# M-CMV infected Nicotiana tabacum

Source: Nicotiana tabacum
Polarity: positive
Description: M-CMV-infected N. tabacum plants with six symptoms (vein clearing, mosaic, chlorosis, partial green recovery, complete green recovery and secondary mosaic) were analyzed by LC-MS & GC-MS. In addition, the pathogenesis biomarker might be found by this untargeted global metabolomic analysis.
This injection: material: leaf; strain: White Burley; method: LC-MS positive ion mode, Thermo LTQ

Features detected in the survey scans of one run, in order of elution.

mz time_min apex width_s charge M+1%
886.8 5.09 1.4e4 7 - -
835.9 5.09 1.3e4 5 - -
931.1 5.09 1.2e4 3 - -
422.4 5.09 1.2e4 2 - -
427.4 5.09 1.1e4 10 - -
952.9 5.09 1.1e4 5 - -
728.5 5.10 2.5e4 3 - -
584.7 5.10 2.3e4 6 - -
610.6 5.10 2.2e4 3 - -
324.2 5.10 1.8e4 2 - -
948.0 5.10 1.7e4 5 - -
380.4 5.10 1.6e4 4 - -
462.3 5.10 1.5e4 5 - -
926.8 5.10 1.5e4 12 - -
655.6 5.10 1.4e4 11 - -
240.2 5.10 1.1e4 10 - -
404.5 5.10 1.1e4 9 - -
359.4 5.10 5.0e4 2 - -
381.4 5.10 4.6e4 2 - -
91.0 5.10 3.2e4 43 - -
382.4 5.10 2.3e4 3 - -
609.6 5.10 2.2e4 3 - -
297.3 5.11 3.5e4 4 - -
857.7 5.11 2.9e4 3 - -
710.1 5.11 2.8e4 1 1 56
402.5 5.11 2.5e4 3 - -
707.8 5.11 1.5e4 3 - -
455.5 5.11 1.4e4 10 - -
320.3 5.11 1.4e4 9 - -
893.6 5.11 1.4e4 3 - -
881.0 5.11 1.2e4 5 - -
364.4 5.11 1.2e4 9 - -
924.9 5.11 1.2e4 8 - -
736.6 5.11 1.1e4 6 - -
637.6 5.11 1.1e4 6 - -
254.2 5.12 2.0e4 2 - -
336.4 5.12 1.8e4 4 - -
685.6 5.12 1.7e4 8 - -
765.8 5.12 1.5e4 6 - -
549.9 5.12 1.4e4 3 - -
